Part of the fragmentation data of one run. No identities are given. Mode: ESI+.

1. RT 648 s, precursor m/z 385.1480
114.9861 (51), 121.0971 (31), 160.9760 (34), 161.1303 (42), 165.0295 (39), 178.0938 (37), 193.9976 (36), 198.1113 (39), 201.1622 (34), 212.8832 (64), 213.1643 (47), 217.1272 (32), 218.1940 (42), 238.1616 (34), 256.8713 (36), 287.3018 (31), 293.1702 (37), 311.1950 (34), 315.6909 (34), 327.2407 (56), 334.1268 (41), 340.2375 (100), 344.2391 (39), 345.2175 (76), 345.2342 (34), 345.2657 (41), 355.1689 (36)

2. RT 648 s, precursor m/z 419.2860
79.0581 (49), 128.0626 (19), 129.0548 (18), 145.1003 (20), 155.1121 (22), 183.1245 (50), 187.0069 (17), 219.1791 (21), 221.1199 (21), 223.1290 (18), 235.1488 (18), 297.1551 (33), 331.2971 (21), 332.2860 (27), 340.2035 (21), 347.2455 (28), 358.2881 (37), 360.2617 (30), 361.2764 (77), 362.2747 (18), 362.2906 (19), 373.2994 (21), 375.2965 (25), 377.2375 (23), 379.2257 (31), 401.3061 (23), 401.3304 (18), 419.2823 (100)

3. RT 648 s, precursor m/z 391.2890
85.0640 (4), 93.0747 (4), 102.0738 (2), 123.0790 (2), 147.1252 (5), 149.0516 (2), 175.1106 (2), 227.0502 (2), 236.1097 (3), 237.1515 (4), 261.0930 (2), 281.1958 (3), 287.1234 (2), 289.0552 (2), 305.0086 (3), 305.1454 (4), 305.2587 (3), 307.1636 (3), 310.0105 (2), 310.1929 (3), 315.1874 (3), 320.1989 (3), 333.2455 (3), 333.2755 (100), 334.2816 (22), 341.2591 (2), 350.3508 (3), 376.0707 (3)

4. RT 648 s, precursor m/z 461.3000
99.0789 (16), 109.0635 (19), 137.0947 (14), 173.0591 (16), 185.0708 (18), 212.1445 (49), 235.1252 (16), 249.1803 (26), 277.1841 (18), 288.1475 (14), 295.1141 (15), 296.2127 (34), 308.2187 (17), 317.2088 (22), 323.2368 (52), 343.2805 (18), 347.2202 (15), 347.2576 (18), 365.1857 (16), 377.2681 (15), 379.3190 (21), 385.2735 (21), 402.3206 (20), 403.2834 (68), 415.3345 (100), 419.2992 (17), 420.2463 (26), 443.2762 (26)

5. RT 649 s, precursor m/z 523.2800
97.0689 (3), 181.0851 (4), 219.0619 (10), 227.2124 (3), 255.1346 (5), 270.1602 (100), 271.1624 (10), 307.2316 (3), 321.2364 (4), 335.2641 (3), 358.1952 (3), 364.1875 (6), 390.3055 (4), 400.1317 (4), 401.1227 (3), 405.2186 (6), 423.2310 (4), 431.3214 (3), 441.1521 (5), 442.1644 (6), 443.3005 (4), 449.3375 (7), 465.3511 (3), 465.3641 (3), 466.2251 (3), 479.2645 (3), 505.3293 (4), 523.2819 (8)

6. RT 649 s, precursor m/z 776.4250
155.0999 (1), 176.0984 (1), 177.1141 (1), 211.1424 (1), 241.0428 (1), 265.0186 (1), 285.1933 (1), 385.1927 (1), 445.2527 (1), 476.8506 (1), 492.3490 (1), 495.1930 (1), 496.4557 (1), 510.6099 (1), 529.3320 (1), 559.8102 (1), 584.5029 (1), 621.3447 (2), 649.4096 (1), 669.0470 (1), 685.0070 (1), 708.4357 (1), 717.5032 (1), 718.5503 (2), 728.2885 (1), 730.4577 (1), 762.6107 (1), 776.4285 (100)

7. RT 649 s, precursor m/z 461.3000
59.0516 (39), 93.0328 (47), 108.0839 (39), 123.0499 (45), 140.1104 (41), 151.1488 (42), 166.1221 (36), 178.0901 (36), 187.1425 (42), 193.0842 (44), 214.1901 (91), 249.1495 (42), 249.1812 (55), 265.1041 (56), 281.2536 (100), 317.2101 (65), 379.1752 (85), 379.6705 (56), 380.1693 (36), 401.3056 (59), 403.2592 (38), 403.3232 (38), 415.2108 (77), 419.3167 (41), 420.2467 (36), 420.2680 (44), 420.3224 (45), 445.2580 (56)

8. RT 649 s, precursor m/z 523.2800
108.0905 (3), 109.0669 (3), 140.0418 (3), 145.1066 (5), 211.0818 (3), 211.1400 (4), 227.1103 (4), 254.2000 (3), 255.1373 (5), 265.1033 (4), 270.1596 (100), 271.1585 (3), 319.1825 (5), 323.0491 (3), 329.1975 (5), 351.2739 (4), 359.0818 (4), 379.2635 (4), 408.3240 (4), 441.1457 (5), 441.1599 (7), 441.4209 (6), 442.1470 (12), 442.1690 (5), 479.3791 (13), 481.2881 (5), 487.2936 (7), 505.3942 (5)

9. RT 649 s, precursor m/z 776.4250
106.0706 (1), 195.1050 (1), 221.1406 (3), 245.1722 (1), 301.1770 (1), 321.1989 (1), 375.2101 (1), 385.1890 (1), 401.2222 (1), 406.2702 (1), 419.1606 (1), 434.2812 (1), 441.2369 (1), 491.8145 (1), 527.1361 (1), 533.2646 (1), 554.1923 (1), 563.3099 (1), 596.3714 (1), 603.3813 (2), 605.3400 (1), 619.3162 (1), 694.3455 (1), 709.3703 (1), 710.8932 (1), 765.7484 (1), 770.2529 (1), 776.4285 (100)

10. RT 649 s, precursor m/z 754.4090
134.1477 (1), 177.1097 (1), 263.1492 (1), 331.1718 (1), 361.0054 (1), 387.2159 (2), 488.6900 (1), 637.1467 (1), 647.8557 (1), 687.8985 (1), 710.8832 (1), 727.6207 (1), 754.4166 (100)

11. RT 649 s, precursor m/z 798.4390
105.0685 (1), 155.1043 (2), 177.1071 (1), 233.1247 (1), 235.1728 (1), 251.1176 (1), 314.1755 (1), 352.3175 (1), 357.1352 (1), 375.1471 (1), 376.1508 (1), 386.1836 (1), 465.1994 (1), 473.3041 (1), 511.1132 (1), 583.8652 (1), 590.3550 (1), 635.6972 (1), 641.5439 (1), 648.1584 (1), 683.3245 (1), 739.1259 (1), 741.0648 (1), 758.3710 (1), 759.3307 (1), 763.2960 (1), 792.3539 (1), 798.4403 (100)

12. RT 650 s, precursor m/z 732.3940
155.0976 (1), 334.1954 (1), 405.7227 (1), 711.8326 (1), 732.4042 (100)

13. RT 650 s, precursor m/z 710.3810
105.0716 (71), 269.1655 (71), 329.1903 (73), 581.3751 (71), 596.0477 (100), 642.1643 (80), 647.2968 (63), 667.4329 (64)

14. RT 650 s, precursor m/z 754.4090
219.1312 (1), 447.2801 (1), 546.0530 (1), 711.9056 (1), 754.4161 (100)

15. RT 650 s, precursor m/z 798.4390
105.0719 (1), 106.0752 (1), 144.0736 (1), 203.0284 (1), 222.1352 (1), 226.9711 (1), 253.1685 (1), 255.2293 (1), 293.2301 (1), 399.2219 (1), 424.6951 (1), 463.3282 (1), 475.9962 (1), 568.9505 (1), 569.1832 (1), 666.8771 (1), 673.4177 (1), 716.0076 (1), 716.9388 (1), 716.9935 (2), 736.4600 (1), 739.4268 (1), 755.4474 (1), 764.3782 (1), 767.3250 (1), 781.3601 (1), 789.2802 (1), 798.4443 (100)

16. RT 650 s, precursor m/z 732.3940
732.4030 (100), 732.4794 (1)

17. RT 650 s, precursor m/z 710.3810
105.0735 (1), 467.3074 (1), 710.3912 (100)

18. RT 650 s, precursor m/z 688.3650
653.4321 (100)

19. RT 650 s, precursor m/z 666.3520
133.0887 (100), 567.3103 (99)

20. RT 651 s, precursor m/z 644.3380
644.3507 (100), 644.4153 (1)

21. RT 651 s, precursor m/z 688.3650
688.3770 (100), 688.4409 (1)

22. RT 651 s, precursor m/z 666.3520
666.3640 (100)

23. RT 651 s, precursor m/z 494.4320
81.0675 (9), 81.0755 (24), 85.1079 (13), 97.0693 (9), 97.1023 (13), 124.0784 (90), 125.0823 (11), 128.0736 (17), 134.0981 (11), 137.1062 (14), 142.0897 (11), 215.1814 (9), 235.1273 (11), 250.1939 (11), 259.1676 (9), 370.7232 (11), 385.1655 (11), 385.1849 (46), 398.0938 (10), 412.3553 (13), 412.3787 (100), 413.3823 (15), 417.3458 (26), 420.2852 (13), 437.2409 (9), 451.3214 (12), 455.1333 (11), 459.3338 (11)

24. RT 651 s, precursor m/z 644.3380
105.0707 (100)

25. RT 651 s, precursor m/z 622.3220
425.9032 (100)

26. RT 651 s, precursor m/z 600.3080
212.1762 (55), 331.1675 (100), 383.2009 (54), 502.2871 (56)

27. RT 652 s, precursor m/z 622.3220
622.3384 (100), 622.4102 (1)

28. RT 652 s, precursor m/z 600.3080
600.3254 (100), 600.3883 (1)

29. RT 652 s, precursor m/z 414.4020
60.0422 (4), 79.0540 (3), 83.0820 (4), 109.1001 (13), 130.0530 (8), 135.1172 (3), 161.0960 (4), 163.1500 (3), 203.1046 (3), 231.0910 (5), 265.1969 (5), 273.2738 (8), 285.2666 (6), 329.1732 (3), 335.2582 (4), 352.3868 (8), 366.4136 (31), 367.4062 (6), 367.4218 (7), 373.2593 (6), 378.4113 (15), 379.3892 (4), 379.4017 (5), 396.4192 (100), 397.3004 (6), 397.4107 (14), 397.4272 (27), 397.6873 (4)

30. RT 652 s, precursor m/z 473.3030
99.0414 (46), 123.1252 (56), 149.1319 (31), 181.1193 (32), 184.0847 (100), 221.1128 (31), 221.1534 (31), 227.1952 (79), 232.0941 (38), 233.1095 (41), 304.1082 (56), 315.1699 (37), 316.3741 (44), 317.1921 (41), 320.0901 (35), 333.2825 (37), 336.2189 (40), 343.0174 (88), 347.1466 (41), 389.2332 (35), 413.2820 (59), 413.3118 (47), 432.2642 (41), 433.2144 (35), 433.2378 (40), 433.2973 (38), 439.3601 (37), 455.3074 (34)

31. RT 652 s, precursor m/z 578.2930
526.2798 (100)

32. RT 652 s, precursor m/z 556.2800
89.0627 (64), 105.0689 (59), 186.0897 (63), 331.1755 (72), 331.1866 (57), 339.1620 (79), 353.2074 (60), 371.2319 (100), 386.1786 (62), 463.2784 (67), 504.2693 (56), 504.7613 (64)

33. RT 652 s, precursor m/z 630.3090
79.0547 (21), 105.0638 (18), 105.0723 (100), 105.0772 (36), 150.0749 (32), 150.1460 (28), 164.1558 (16), 221.1162 (19), 225.1297 (21), 351.2273 (23), 363.2228 (18), 367.2079 (18), 401.1514 (34), 421.4604 (33), 458.9600 (16), 493.3058 (22), 506.1856 (16), 517.3293 (16), 542.7624 (16), 551.3028 (16), 551.9494 (20), 587.3270 (31), 587.4005 (47), 601.3929 (18), 601.8265 (19), 608.2882 (23), 608.8096 (61), 624.8978 (26)

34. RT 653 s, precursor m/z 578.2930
578.3124 (100), 578.3706 (1)

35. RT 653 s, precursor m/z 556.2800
105.0757 (84), 385.1805 (100), 458.2472 (96)

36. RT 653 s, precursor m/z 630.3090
105.0680 (72), 124.0775 (22), 133.0902 (45), 178.1001 (34), 179.1198 (41), 209.1371 (26), 245.1589 (37), 251.1542 (60), 254.1629 (27), 276.1761 (25), 351.2342 (38), 358.2086 (34), 415.2746 (26), 415.3034 (31), 463.7183 (34), 480.9544 (29), 491.3471 (25), 495.3660 (41), 527.7952 (30), 543.3133 (47), 551.3297 (28), 567.3358 (37), 585.4206 (26), 595.3412 (23), 600.3193 (100), 600.8389 (30), 608.3198 (73), 612.5906 (28)

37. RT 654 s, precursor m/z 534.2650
112.1147 (37), 199.0970 (57), 265.1324 (37), 317.1623 (62), 352.3579 (66), 428.2126 (37), 482.2509 (100)

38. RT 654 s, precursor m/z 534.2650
139.0738 (37), 199.1045 (89), 243.1262 (58), 352.3558 (67), 400.2297 (49), 419.2155 (40), 428.1985 (50), 433.3265 (39), 463.2474 (38), 481.7575 (41), 481.7728 (70), 482.2466 (100), 493.2297 (46)

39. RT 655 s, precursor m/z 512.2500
89.0603 (47), 89.0654 (100), 107.0872 (30), 133.0867 (63), 155.0793 (41), 175.1534 (43), 177.1226 (37), 242.1582 (43), 243.1280 (27), 266.1139 (26), 267.1641 (31), 270.1824 (25), 303.1493 (30), 327.2059 (42), 337.1870 (45), 372.1444 (37), 409.2671 (25), 424.6669 (29), 428.2190 (36), 428.2871 (52), 431.2385 (28), 438.2872 (34), 444.6902 (36), 453.3680 (25), 460.2531 (39), 466.2607 (28), 471.3107 (33), 493.9753 (32)

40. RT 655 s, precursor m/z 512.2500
105.0700 (24), 111.0423 (47), 133.0810 (52), 136.9220 (29), 154.0824 (28), 257.2738 (29), 259.1169 (30), 264.1089 (32), 268.2997 (49), 279.0619 (39), 287.1470 (24), 290.9037 (26), 300.1457 (38), 315.1753 (36), 328.1928 (26), 337.1337 (24), 347.2943 (25), 352.2247 (25), 385.1796 (100), 413.1812 (28), 419.2190 (24), 438.2712 (28), 438.2947 (41), 454.2599 (54), 459.7470 (90), 471.2681 (47), 483.3708 (45), 508.2939 (38)

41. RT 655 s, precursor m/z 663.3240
222.1367 (100), 646.4394 (74)

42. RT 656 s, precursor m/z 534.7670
97.1099 (80), 136.1233 (44), 173.0499 (51), 189.1049 (49), 249.1843 (80), 270.7043 (64), 332.1736 (93), 340.1990 (49), 363.1172 (67), 408.8191 (56), 417.3285 (57), 423.8378 (50), 428.2025 (59), 428.2241 (91), 429.2147 (87), 474.7325 (50), 475.2602 (61), 475.3167 (47), 475.3377 (67), 479.2595 (44), 483.2737 (59), 492.1381 (63), 495.2255 (87), 498.2000 (87), 501.7840 (50), 517.3347 (100), 517.3685 (58), 517.3902 (63)

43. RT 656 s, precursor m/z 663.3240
663.3353 (100), 663.4026 (1), 663.4631 (44)

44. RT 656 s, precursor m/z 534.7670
123.0466 (39), 136.0825 (35), 142.0615 (39), 199.1019 (53), 210.1577 (40), 243.1218 (46), 249.1808 (39), 283.1414 (77), 291.2256 (39), 293.2113 (35), 317.6655 (42), 347.1649 (58), 347.2587 (60), 349.2652 (70), 363.2510 (53), 376.2124 (35), 397.2627 (38), 429.2047 (44), 434.3384 (36), 446.3351 (51), 451.2230 (42), 461.3714 (38), 463.2504 (93), 475.3524 (35), 482.2451 (100), 494.3107 (48), 495.0678 (53), 499.3818 (75)

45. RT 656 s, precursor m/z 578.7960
110.1091 (100), 123.0853 (78), 135.1205 (59), 148.1177 (38), 155.1071 (99), 183.0994 (48), 197.0753 (44), 199.0964 (88), 217.0498 (40), 222.1265 (39), 269.2548 (75), 270.1614 (65), 301.0699 (59), 321.2118 (45), 326.8024 (39), 339.2914 (42), 342.1995 (59), 343.2324 (39), 362.2351 (42), 398.2008 (49), 406.3043 (41), 491.1108 (75), 491.3434 (57), 499.3599 (48), 519.3190 (46), 519.3645 (51), 543.3578 (44), 557.9972 (41)

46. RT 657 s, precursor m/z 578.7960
149.0636 (37), 161.1329 (38), 247.2051 (34), 265.1378 (40), 277.1385 (55), 303.0441 (37), 305.2339 (46), 321.2063 (52), 335.2713 (40), 337.2990 (32), 347.9622 (45), 348.2044 (65), 363.2197 (48), 366.2595 (37), 367.2463 (46), 373.3164 (82), 407.2693 (43), 409.8390 (71), 421.2742 (63), 421.3055 (49), 421.8146 (32), 453.3551 (32), 477.2975 (40), 491.1519 (35), 505.3329 (100), 509.3222 (46), 521.3684 (40), 561.3893 (37)

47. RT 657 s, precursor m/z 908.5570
89.0622 (3), 105.0688 (4), 133.0811 (5), 177.1089 (3), 177.1192 (4), 265.1686 (4), 295.1538 (2), 308.1681 (2), 312.1747 (2), 313.1841 (3), 330.1985 (3), 448.2646 (2), 477.2692 (6), 477.2916 (6), 521.3164 (3), 568.4675 (4), 593.3668 (3), 646.8728 (4), 656.3984 (2), 683.4158 (3), 787.4684 (5), 863.3251 (2), 867.1048 (2), 891.5183 (9), 891.5466 (5), 892.5391 (4), 893.5428 (3), 908.5508 (100)

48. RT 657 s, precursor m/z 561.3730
109.1014 (59), 163.1404 (54), 194.1241 (45), 198.1154 (42), 247.1418 (48), 277.1710 (100), 310.2039 (49), 311.1820 (51), 361.1815 (62), 370.8648 (48), 385.1896 (41), 390.8225 (41), 403.2294 (57), 403.2533 (52), 432.4833 (58), 439.8037 (41), 447.2635 (58), 453.2225 (41), 479.2405 (41), 480.2701 (58), 487.3412 (59), 502.3046 (45), 511.5667 (46), 516.2786 (42), 520.2975 (41), 521.8383 (43), 524.8271 (45), 525.2544 (43)

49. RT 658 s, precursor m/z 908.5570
89.0619 (15), 133.0813 (15), 133.0908 (21), 163.0779 (9), 177.1219 (8), 219.1334 (7), 251.1441 (11), 265.1685 (10), 309.1955 (14), 310.2044 (6), 329.1803 (8), 329.1905 (20), 371.2373 (7), 373.2301 (8), 418.2213 (12), 477.2867 (6), 554.1545 (7), 588.3575 (10), 609.0737 (10), 609.3065 (6), 611.3702 (8), 683.4157 (15), 743.4593 (14), 787.4404 (10), 787.4634 (20), 891.5204 (52), 892.5200 (20), 908.5598 (100)

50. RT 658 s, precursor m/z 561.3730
193.2029 (40), 203.1057 (31), 223.1274 (29), 237.1496 (63), 240.1002 (31), 264.1344 (32), 277.2166 (38), 289.2177 (44), 306.2070 (32), 325.1650 (41), 334.2121 (36), 367.1811 (37), 375.2110 (31), 385.1847 (58), 428.2073 (58), 436.1469 (38), 439.1466 (32), 443.2972 (42), 507.7965 (44), 509.2575 (32), 511.0599 (36), 514.3500 (41), 515.2054 (35), 517.3359 (32), 521.2941 (100), 533.3105 (33), 535.8591 (31), 543.3693 (62)

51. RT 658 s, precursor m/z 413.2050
102.0622 (7), 111.0437 (5), 117.0666 (5), 128.9102 (6), 128.9629 (14), 147.1008 (5), 159.1243 (6), 185.1092 (5), 187.1448 (5), 188.9864 (23), 217.1027 (5), 239.1118 (5), 242.0968 (100), 243.0940 (13), 256.1494 (5), 269.1591 (8), 279.2112 (10), 287.1309 (5), 293.1575 (12), 293.2288 (5), 297.0318 (5), 298.0730 (7), 298.6979 (9), 301.1120 (53), 310.3233 (5), 315.1604 (6), 368.6840 (6), 373.1773 (11)

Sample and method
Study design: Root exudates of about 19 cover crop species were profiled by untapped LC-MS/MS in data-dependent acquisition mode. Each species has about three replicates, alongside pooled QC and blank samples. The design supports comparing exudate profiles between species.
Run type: blank
Data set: CoverCrop RootExudates LCMS/MS DDA
Keywords: cover crops
